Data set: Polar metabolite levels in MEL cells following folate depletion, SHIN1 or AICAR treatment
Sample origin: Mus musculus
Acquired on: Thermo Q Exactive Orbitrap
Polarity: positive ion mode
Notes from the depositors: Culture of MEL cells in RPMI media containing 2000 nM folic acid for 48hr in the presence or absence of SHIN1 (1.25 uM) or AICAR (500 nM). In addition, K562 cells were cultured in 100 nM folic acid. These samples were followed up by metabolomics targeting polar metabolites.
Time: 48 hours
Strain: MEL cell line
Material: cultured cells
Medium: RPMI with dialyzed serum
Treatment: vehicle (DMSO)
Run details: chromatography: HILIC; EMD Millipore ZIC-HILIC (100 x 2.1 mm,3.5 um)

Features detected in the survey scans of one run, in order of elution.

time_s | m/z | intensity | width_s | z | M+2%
710 | 358.099 | 3.6e5 | 13 | 2 | -
710 | 285.072 | 3.1e5 | 11 | 1 | -
713 | 635.142 | 2.6e6 | 14 | 1 | 12
713 | 146.165 | 8.7e5 | 21 | - | -
713 | 373.606 | 7.7e5 | 11 | 2 | -
713 | 745.202 | 4.7e5 | 14 | 1 | -
713 | 657.124 | 2.9e5 | 11 | - | -
714 | 277.103 | 1.5e6 | 13 | 1 | -
716 | 590.090 | 6.5e5 | 14 | 1 | -
716 | 454.097 | 5.7e5 | 10 | 1 | -
716 | 84.044 | 4.2e5 | 14 | - | -
716 | 259.092 | 4.1e5 | 11 | 1 | -
716 | 346.071 | 3.8e5 | 9 | 2 | -
716 | 618.165 | 3.7e5 | 11 | - | -
716 | 641.151 | 3.2e5 | 14 | - | -
716 | 651.115 | 3.0e5 | 9 | - | -
717 | 484.117 | 1.1e6 | 11 | 1 | -
718 | 311.084 | 8.8e5 | 10 | - | -
718 | 309.585 | 5.4e5 | 11 | - | -
718 | 275.567 | 3.8e5 | 13 | - | -
722 | 506.945 | 2.3e6 | 13 | 1 | 16
722 | 499.004 | 1.8e6 | 11 | 1 | 4
722 | 263.088 | 1.7e6 | 11 | 1 | -
722 | 523.973 | 9.6e5 | 11 | - | -
722 | 380.076 | 7.3e5 | 8 | 1 | -
722 | 278.573 | 6.4e5 | 9 | - | -
722 | 245.077 | 5.3e5 | 14 | - | -
722 | 339.345 | 4.0e5 | 147 | - | -
722 | 556.138 | 2.9e5 | 14 | - | -
724 | 331.077 | 4.2e5 | 10 | 1 | -
724 | 321.093 | 4.1e5 | 14 | 1 | -
725 | 249.072 | 1.0e6 | 14 | - | -
725 | 188.116 | 6.4e5 | 14 | - | -
725 | 97.029 | 3.0e5 | 14 | - | -
725 | 375.224 | 3.0e5 | 14 | 1 | -
725 | 123.041 | 3.0e5 | 34 | - | -
726 | 524.956 | 5.2e5 | 14 | - | -
727 | 338.342 | 1.6e6 | 155 | - | -
727 | 547.973 | 1.2e6 | 13 | 1 | 15
727 | 506.960 | 1.2e6 | 13 | - | -
727 | 444.032 | 1.1e6 | 24 | - | -
727 | 276.196 | 9.6e5 | 168 | - | -
727 | 228.196 | 6.5e5 | 230 | - | -
727 | 201.040 | 5.8e5 | 14 | - | -
727 | 279.159 | 4.3e5 | 232 | - | -
727 | 563.950 | 3.4e5 | 14 | - | -
729 | 320.055 | 1.6e6 | 8 | 1 | 4
729 | 243.027 | 7.8e5 | 14 | - | -
729 | 194.085 | 6.2e5 | 218 | - | -
729 | 436.102 | 5.1e5 | 12 | 1 | -
729 | 226.180 | 4.5e5 | 216 | - | -
729 | 824.972 | 3.4e5 | 12 | 1 | -
730 | 364.099 | 5.4e5 | 13 | 1 | -
732 | 310.009 | 8.8e5 | 14 | 1 | -
732 | 129.018 | 3.9e5 | 16 | - | -
732 | 362.072 | 3.5e5 | 20 | - | -
732 | 225.016 | 3.2e5 | 16 | - | -
733 | 292.982 | 3.6e5 | 13 | - | -
734 | 193.035 | 8.4e5 | 16 | - | -
734 | 362.985 | 6.6e5 | 13 | 1 | -
734 | 139.003 | 6.1e5 | 14 | - | -
734 | 175.024 | 5.2e5 | 16 | - | -
734 | 147.029 | 5.1e5 | 16 | - | -
734 | 297.057 | 3.4e5 | 12 | 1 | 22
736 | 230.990 | 8.4e5 | 14 | 1 | -
736 | 256.030 | 3.7e5 | 12 | 1 | 13
741 | 364.203 | 3.8e5 | 14 | 2 | -
743 | 505.962 | 1.1e6 | 14 | - | -
743 | 369.250 | 1.0e6 | 22 | 1 | 2
743 | 505.975 | 7.0e5 | 16 | 1 | -
744 | 353.004 | 3.3e5 | 14 | 1 | -
745 | 112.051 | 8.4e5 | 35 | - | -
745 | 606.086 | 5.6e5 | 14 | 1 | -
748 | 116.071 | 1.4e6 | 28 | 1 | -
748 | 133.097 | 6.7e5 | 23 | - | -
748 | 115.087 | 3.0e5 | 23 | - | -
749 | 378.058 | 5.4e5 | 10 | 1 | -
750 | 202.647 | 2.4e6 | 9 | 2 | -
750 | 179.129 | 1.6e6 | 9 | 2 | -
750 | 185.129 | 7.4e5 | 21 | - | -
750 | 301.067 | 6.0e5 | 14 | 1 | -
750 | 189.135 | 5.3e5 | 16 | - | -
751 | 357.250 | 1.2e6 | 24 | 1 | 1
757 | 161.129 | 2.2e6 | 19 | 1 | 3
757 | 392.083 | 1.9e6 | 15 | 1 | -
757 | 144.102 | 6.2e5 | 19 | 1 | -
757 | 414.065 | 6.0e5 | 13 | 1 | 2
759 | 156.077 | 5.9e5 | 40 | - | -
762 | 255.098 | 6.5e5 | 45 | - | -
769 | 146.165 | 1.3e6 | 23 | - | -
769 | 354.060 | 4.6e5 | 12 | 1 | -
771 | 328.057 | 1.3e6 | 12 | 1 | 4
771 | 243.158 | 5.5e5 | 19 | 2 | -
771 | 390.959 | 4.1e5 | 25 | 1 | -
773 | 231.044 | 3.3e5 | 14 | - | -
776 | 177.033 | 6.7e5 | 16 | - | -
783 | 545.982 | 8.7e5 | 16 | - | -
783 | 563.978 | 7.8e5 | 14 | 1 | 15
784 | 598.069 | 3.4e5 | 14 | 1 | -
786 | 177.087 | 7.6e5 | 26 | 1 | -
